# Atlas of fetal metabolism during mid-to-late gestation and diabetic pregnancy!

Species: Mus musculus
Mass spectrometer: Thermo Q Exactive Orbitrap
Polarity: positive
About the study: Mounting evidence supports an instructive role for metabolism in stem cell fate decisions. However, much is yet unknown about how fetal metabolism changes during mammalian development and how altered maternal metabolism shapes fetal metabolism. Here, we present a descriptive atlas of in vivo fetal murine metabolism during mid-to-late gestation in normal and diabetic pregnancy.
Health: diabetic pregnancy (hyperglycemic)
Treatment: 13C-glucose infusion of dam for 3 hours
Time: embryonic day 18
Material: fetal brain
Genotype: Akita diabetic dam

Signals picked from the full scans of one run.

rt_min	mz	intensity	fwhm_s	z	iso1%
12.44	385.072	9.1e4	26	1	25
12.44	213.094	6.5e4	49	-	-
12.44	492.138	2.9e4	23	-	-
12.44	342.202	1.6e4	16	-	-
12.44	459.048	1.5e4	26	-	-
12.44	463.095	1.4e4	16	-	-
12.44	689.085	8.8e3	13	-	-
12.44	218.138	7.8e3	245	-	-
12.49	212.012	1.1e5	20	1	8
12.49	496.188	9.8e4	16	1	19
12.49	687.110	6.3e4	26	1	28
12.49	252.144	2.5e4	351	-	-
12.49	175.084	2.5e4	27	-	-
12.49	175.155	2.4e4	23	-	-
12.49	442.022	2.3e4	29	-	-
12.49	703.078	1.8e4	13	-	-
12.49	212.074	1.5e4	30	-	-
12.49	709.090	1.2e4	23	-	-
12.49	198.112	9.9e3	53	-	-
12.49	422.035	9.5e3	16	-	-
12.49	160.133	8.7e3	271	-	-
12.54	175.110	1.9e5	17	-	-
12.54	366.040	1.3e5	29	1	13
12.54	175.129	8.6e4	27	-	-
12.54	212.174	6.4e4	13	-	-
12.54	70.065	6.3e4	13	-	-
12.54	518.171	5.5e4	17	1	21
12.54	407.054	3.5e4	26	-	-
12.54	388.022	2.7e4	23	-	-
12.54	423.031	2.6e4	20	-	-
12.54	171.138	1.5e4	34	-	-
12.54	238.180	1.2e4	129	-	-
12.54	192.167	9.7e3	58	-	-
12.54	160.108	9.3e3	34	-	-
12.54	195.065	9.2e3	201	-	-
12.60	158.092	2.0e5	27	1	8
12.60	178.129	7.9e4	27	1	19
12.60	219.108	7.7e4	20	-	-
12.60	257.153	5.4e4	30	-	-
12.60	130.097	3.9e4	23	-	-
12.60	382.014	1.8e4	33	-	-
12.60	125.038	1.7e4	313	-	-
12.60	176.095	1.7e4	23	-	-
12.60	429.036	1.6e4	17	-	-
12.60	540.151	1.6e4	13	-	-
12.60	157.108	1.6e4	27	-	-
12.60	464.017	1.5e4	29	-	-
12.60	87.079	1.4e4	20	-	-
12.60	235.117	1.1e4	73	-	-
12.60	118.120	9.4e3	169	-	-
12.66	175.127	2.2e5	30	-	-
12.66	175.125	1.4e5	33	-	-
12.66	175.087	7.9e4	20	-	-
12.66	349.230	6.8e4	17	-	-
12.66	175.134	6.2e4	17	-	-
12.66	175.147	6.1e4	31	-	-
12.66	175.107	6.0e4	27	-	-
12.66	175.103	4.9e4	34	-	-
12.66	254.092	4.0e4	27	-	-
12.66	371.212	3.8e4	17	-	-
12.66	253.096	2.5e4	27	-	-
12.66	391.052	1.8e4	27	-	-
12.66	73.063	1.4e4	23	-	-
12.66	408.187	1.1e4	13	-	-
12.66	180.102	1.0e4	44	-	-
12.66	393.193	1.0e4	13	-	-
12.66	83.061	9.9e3	37	-	-
12.66	231.069	7.3e3	20	-	-
12.66	319.030	7.3e3	24	-	-
12.71	175.096	2.0e5	16	1	8
12.71	219.082	1.2e5	24	-	-
12.71	238.114	6.5e4	27	-	-
12.71	213.074	2.7e4	24	-	-
12.71	295.077	2.5e4	24	-	-
12.71	317.059	1.8e4	20	-	-
12.71	179.090	1.8e4	20	-	-
12.71	235.056	1.3e4	20	-	-
12.71	180.074	9.5e3	20	-	-
12.71	317.047	9.3e3	20	-	-
12.71	180.086	9.2e3	217	-	-
12.71	82.014	8.6e3	51	-	-
12.71	187.096	7.8e3	83	-	-
12.71	217.082	6.8e3	34	-	-
12.71	134.045	5.7e3	24	-	-
12.77	123.040	1.1e5	384	-	-
12.77	146.165	7.8e4	424	1	10
12.77	175.150	5.5e4	33	-	-
12.77	180.044	4.3e4	248	-	-
12.77	237.081	4.1e4	24	-	-
12.77	259.075	1.4e4	20	-	-
12.77	295.118	1.1e4	16	-	-
12.77	313.075	9.8e3	16	-	-
12.77	421.321	7.6e3	112	-	-
12.77	153.091	6.2e3	232	-	-
12.83	330.072	1.0e4	104	-	-
12.83	118.072	6.9e3	76	-	-
12.88	164.067	1.7e5	240	1	11
12.88	175.179	9.4e4	24	-	-
12.88	203.006	3.1e4	155	-	-
12.88	280.983	1.0e4	187	-	-
12.88	158.922	9.2e3	120	-	-
12.88	176.961	9.0e3	109	-	-
12.88	218.186	7.8e3	37	-	-
12.88	183.101	6.5e3	222	-	-
12.88	185.117	5.9e3	225	-	-
12.94	252.163	2.2e4	24	-	-
12.94	275.090	1.9e4	183	-	-
12.94	163.033	1.7e4	225	-	-
12.94	274.056	1.6e4	197	-	-
12.94	124.041	1.4e4	299	-	-
12.94	242.999	1.1e4	159	-	-
12.94	400.887	1.0e4	59	-	-
12.94	189.113	8.1e3	71	-	-
12.94	113.071	5.5e3	218	-	-
12.94	242.907	5.4e3	24	-	-
12.94	103.087	5.1e3	153	-	-
12.94	196.039	4.6e3	153	-	-
13.00	139.018	1.4e5	431	-	-
13.00	212.125	3.4e4	42	-	-
13.00	218.984	2.0e4	169	-	-
13.00	220.925	1.9e4	190	-	-
13.00	189.065	1.7e4	21	-	-
13.00	189.105	1.6e4	20	-	-
13.00	201.973	1.3e4	158	-	-
13.00	189.123	1.1e4	35	-	-
13.00	173.128	1.0e4	246	-	-
13.00	164.008	9.8e3	91	-	-
13.00	179.027	9.0e3	180	-	-
13.00	391.960	8.5e3	106	-	-
13.00	215.016	7.8e3	96	-	-
13.00	354.035	7.7e3	73	-	-
13.00	118.053	7.7e3	106	-	-
13.00	110.072	6.2e3	180	-	-
13.00	202.107	6.0e3	208	-	-
13.00	240.170	6.0e3	215	-	-
13.00	318.938	5.9e3	163	-	-
13.00	191.128	5.7e3	113	-	-
13.00	200.201	5.5e3	201	-	-
13.00	190.957	5.1e3	149	-	-
13.00	210.061	4.8e3	38	-	-
13.05	137.984	4.6e4	225	-	-
13.05	166.064	2.5e4	224	-	-
13.05	217.950	1.8e4	180	-	-
13.05	291.068	1.7e4	183	-	-
13.05	211.116	1.6e4	24	-	-
13.05	144.113	1.6e4	24	-	-
13.05	180.062	1.1e4	173	-	-
13.05	322.910	1.0e4	113	-	-
13.05	198.943	9.3e3	113	-	-
13.05	396.915	9.3e3	116	-	-
13.05	165.070	9.0e3	197	-	-
13.05	244.117	7.6e3	225	-	-
13.05	240.998	7.5e3	156	-	-
13.05	202.144	6.6e3	222	-	-
13.05	336.914	5.9e3	17	-	-
13.05	112.051	5.9e3	198	-	-
13.05	242.157	5.7e3	218	-	-
13.05	186.912	4.6e3	49	-	-
13.05	198.007	4.4e3	38	-	-
13.11	175.060	2.4e4	20	-	-
13.11	190.132	2.4e4	28	-	-
13.11	189.203	1.7e4	27	-	-
13.11	189.125	1.0e4	21	-	-
13.11	239.932	7.5e3	208	-	-
13.11	104.082	6.6e3	52	-	-
13.11	274.273	6.5e3	81	-	-
13.11	179.010	5.5e3	204	-	-
13.11	330.201	5.5e3	102	-	-
13.11	220.132	5.4e3	148	-	-
13.11	154.086	5.3e3	184	-	-
13.11	137.980	5.3e3	173	-	-
13.17	142.948	6.0e4	225	-	-
13.17	122.006	4.3e4	225	-	-
13.17	451.118	4.2e4	21	1	29
13.17	212.132	2.6e4	42	-	-
13.17	223.954	1.3e4	201	-	-
13.17	313.983	8.2e3	166	-	-
13.17	244.933	7.3e3	99	-	-
13.17	129.066	5.7e3	201	-	-
13.17	177.054	5.1e3	212	-	-
13.17	148.080	4.9e3	92	-	-
13.22	212.179	4.5e4	53	-	-
13.22	473.101	2.2e4	21	-	-
13.22	177.993	8.7e3	218	-	-
13.22	142.052	6.3e3	195	-	-
13.22	157.086	5.4e3	201	-	-
13.22	92.071	5.3e3	120	-	-
13.22	152.070	4.9e3	191	-	-
13.22	142.123	4.6e3	78	-	-
13.28	212.050	1.0e4	25	-	-
13.28	189.148	7.8e3	226	-	-
13.28	212.119	5.7e3	24	-	-
13.28	100.040	4.9e3	188	-	-
13.28	232.118	4.5e3	25	-	-
13.34	270.180	4.6e3	81	-	-
13.34	356.005	4.1e3	39	-	-
13.34	221.023	3.8e3	25	-	-
13.40	157.080	6.8e3	124	-	-
13.40	194.098	4.7e3	36	-	-
13.40	204.086	4.1e3	28	-	-
13.46	212.136	1.5e4	120	-	-
13.46	170.093	4.5e3	75	-	-
13.46	118.091	4.3e3	68	-	-
13.46	91.054	3.7e3	39	-	-
13.52	261.120	2.9e4	229	-	-
13.52	197.009	1.4e4	180	-	-
13.52	104.059	7.5e3	170	-	-
13.52	335.157	4.4e3	36	-	-
13.58	212.081	1.7e4	187	-	-
13.58	203.052	1.4e4	184	-	-
13.58	251.054	4.0e3	36	-	-
13.64	290.905	5.2e3	93	-	-
13.64	226.179	4.9e3	82	-	-
13.64	161.092	4.5e3	107	-	-
13.64	122.970	4.0e3	43	-	-
13.70	274.931	6.7e3	107	-	-
13.70	153.051	3.6e3	32	-	-
13.76	141.051	4.1e4	242	-	-
13.76	277.094	8.1e3	188	-	-
13.81	257.932	2.0e5	28	-	-
13.81	274.959	6.7e4	28	-	-
13.81	262.888	6.6e4	28	-	-
13.81	279.914	3.7e4	28	-	-
13.81	284.869	3.3e4	28	-	-
13.81	360.905	8.2e3	28	-	-
13.81	469.020	7.0e3	25	-	-
13.81	320.927	6.8e3	25	-	-
13.81	366.910	6.7e3	22	-	-
13.81	344.928	6.2e3	18	-	-
13.81	300.843	6.0e3	25	-	-
13.81	495.848	5.8e3	18	-	-
13.81	226.108	4.2e3	29	-	-
13.88	325.896	9.3e3	25	-	-
13.88	306.851	8.7e3	28	-	-
13.88	278.861	6.8e3	18	-	-
13.88	178.986	5.3e3	93	-	-
13.88	274.175	5.0e3	100	-	-
13.88	216.123	4.7e3	50	-	-
13.88	173.136	3.7e3	50	-	-
13.94	342.201	5.6e3	103	-	-
13.94	303.902	4.2e3	25	-	-
13.94	204.160	3.9e3	43	-	-
13.99	212.179	4.4e4	28	-	-
13.99	171.053	5.4e3	64	-	-
13.99	104.075	4.0e3	71	-	-
14.06	337.898	1.2e5	29	-	-
14.06	354.925	9.1e4	29	-	-
14.06	364.835	2.7e4	29	-	-
14.06	400.895	1.1e4	21	-	-
14.06	104.043	8.5e3	82	-	-
14.06	386.817	8.4e3	25	-	-
14.11	359.880	3.1e4	29	-	-
14.11	342.854	3.0e4	29	-	-
14.11	405.849	6.9e3	25	-	-
14.11	416.872	6.7e3	18	-	-
14.11	284.294	4.4e3	64	-	-
14.24	212.108	1.4e4	149	-	-
14.24	91.054	3.8e3	32	-	-
14.29	220.177	4.5e3	107	-	-
14.35	195.974	7.4e3	180	-	-
14.35	143.070	3.7e3	28	-	-
14.41	140.021	6.6e3	218	-	-
14.41	284.987	5.0e3	64	-	-
14.41	199.014	4.3e3	54	-	-
14.41	340.028	3.9e3	61	-	-
14.47	212.174	3.5e4	57	-	-
14.47	249.196	4.2e3	54	-	-
14.47	232.117	4.0e3	46	-	-
14.53	212.061	5.1e4	32	-	-
14.53	497.887	7.4e3	14	-	-
14.53	118.072	7.0e3	50	-	-
14.59	212.131	3.3e4	14	-	-
14.59	434.891	1.9e4	26	-	-
14.59	417.864	8.8e3	22	-	-
14.59	439.847	5.7e3	14	-	-
14.65	223.986	5.5e3	156	-	-
14.65	225.020	4.6e3	114	-	-
14.65	709.791	4.1e3	28	-	-
14.65	183.098	3.6e3	40	-	-
14.77	212.116	9.8e3	89	-	-
14.77	212.069	8.3e3	57	-	-
14.77	212.985	4.0e3	32	-	-
14.77	299.305	3.4e3	18	-	-
14.83	212.127	5.0e4	32	-	-
14.83	143.048	6.9e3	222	-	-
14.83	104.082	6.4e3	120	-	-
14.83	156.990	5.0e3	75	-	-
14.83	185.153	3.8e3	64	-	-
14.89	212.055	9.4e3	50	-	-
14.89	419.914	5.7e3	92	-	-
14.89	308.999	4.7e3	32	-	-
14.95	212.105	3.3e4	159	-	-
14.95	290.034	1.1e4	208	-	-
14.95	257.967	6.5e3	177	-	-
14.95	167.047	4.6e3	43	-	-
14.95	118.091	4.4e3	107	-	-
14.95	203.993	4.0e3	64	-	-
14.95	215.157	3.8e3	25	-	-
15.00	200.128	6.4e3	215	-	-
15.00	116.002	5.4e3	135	-	-
15.00	355.944	4.2e3	36	-	-
15.00	379.899	4.1e3	50	-	-
15.07	346.981	2.8e4	142	-	-
15.07	212.173	2.2e4	32	-	-
15.07	251.978	1.9e4	170	-	-
15.07	199.996	1.1e4	152	-	-
15.07	437.924	6.9e3	156	-	-
15.07	104.043	6.6e3	43	-	-
15.07	260.997	5.7e3	100	-	-
15.13	212.059	5.0e4	68	-	-
15.13	257.153	3.8e4	141	-	-
15.13	375.936	2.2e4	198	-	-
15.13	284.196	2.2e4	159	-	-
15.13	233.967	1.3e4	167	-	-
15.13	256.983	8.9e3	131	-	-
15.13	403.937	8.1e3	153	-	-
15.13	453.902	7.7e3	121	-	-
15.13	432.886	7.1e3	180	-	-
15.13	454.868	6.6e3	166	-	-
15.13	545.998	6.2e3	118	-	-
15.13	294.025	6.1e3	131	-	-
15.13	223.980	5.8e3	103	-	-
15.13	194.098	5.6e3	88	-	-
15.13	275.977	5.6e3	160	-	-
15.13	180.102	5.0e3	99	-	-
15.13	331.943	5.0e3	132	-	-
15.13	245.019	4.7e3	71	-	-
15.13	232.118	3.5e3	28	-	-
15.18	250.994	2.7e4	160	-	-
15.18	274.993	2.6e4	153	-	-
15.18	378.900	1.7e4	153	-	-
15.18	370.981	1.5e4	132	-	-
15.18	221.017	1.2e4	190	-	-
15.18	277.957	1.1e4	114	-	-
15.18	247.982	8.2e3	124	-	-
15.18	240.048	7.2e3	170	-	-
15.18	144.043	5.5e3	159	-	-
15.18	325.960	5.4e3	78	-	-
15.18	235.977	3.9e3	64	-	-
15.18	284.294	3.8e3	70	-	-
15.18	313.933	3.7e3	29	-	-
15.25	197.017	6.3e4	170	-	-
15.25	198.001	3.0e4	181	-	-
15.25	351.936	2.9e4	159	1	16
15.25	373.944	1.2e4	156	-	-
15.25	239.964	9.7e3	194	-	-
15.25	280.263	4.9e3	67	-	-
15.25	155.990	4.6e3	95	-	-
15.25	330.201	4.5e3	70	-	-
15.25	347.981	4.3e3	50	-	-
15.25	375.925	4.2e3	57	-	-
15.30	212.179	4.7e4	42	-	-
15.30	311.944	7.3e3	166	-	-
15.30	216.048	7.2e3	159	-	-
15.30	124.004	6.1e3	218	-	-
15.30	352.971	5.7e3	85	-	-
15.30	136.946	5.6e3	177	-	-
15.30	286.201	4.6e3	145	-	-
15.30	171.053	4.5e3	43	-	-
15.30	156.003	4.5e3	71	-	-
15.30	172.169	4.5e3	142	-	-
15.30	300.201	3.7e3	32	-	-
15.36	212.014	4.7e4	46	-	-
15.36	209.069	4.1e4	188	-	-
15.36	212.125	3.3e4	21	-	-
15.36	173.017	1.4e4	159	-	-
15.36	174.001	1.4e4	170	-	-
15.36	120.024	9.6e3	176	-	-
15.36	199.980	6.0e3	120	-	-
15.36	313.954	5.4e3	89	-	-
15.36	370.233	5.3e3	135	-	-
15.36	216.123	4.9e3	75	-	-
15.36	92.071	4.4e3	56	-	-
15.36	226.179	4.3e3	35	-	-
15.36	112.076	4.0e3	121	-	-
15.42	157.028	1.1e4	242	-	-
15.42	212.055	1.1e4	35	-	-
15.42	269.004	1.0e4	107	-	-
15.42	452.880	9.9e3	117	-	-
15.42	400.885	5.9e3	109	-	-
15.48	193.095	6.0e4	191	-	-
15.48	273.959	4.1e4	134	-	-
15.48	96.958	1.3e4	225	-	-
15.48	259.962	3.7e3	39	-	-
15.54	274.943	1.4e4	131	-	-
15.54	300.922	1.0e4	120	-	-
15.54	340.028	4.9e3	52	-	-
15.54	188.957	4.6e3	102	-	-
15.54	538.838	4.3e3	28	-	-
15.60	374.902	2.3e4	124	-	-
15.60	212.069	6.7e3	70	-	-
15.60	356.005	6.3e3	138	-	-
15.60	102.013	5.7e3	127	-	-
15.60	171.089	5.6e3	63	-	-
15.60	335.157	5.6e3	141	-	-
15.60	244.933	5.1e3	70	-	-
15.60	180.003	4.4e3	43	-	-
15.60	450.010	3.9e3	39	-	-
15.66	158.165	1.6e5	63	1	9
15.66	132.077	6.8e4	18	-	-
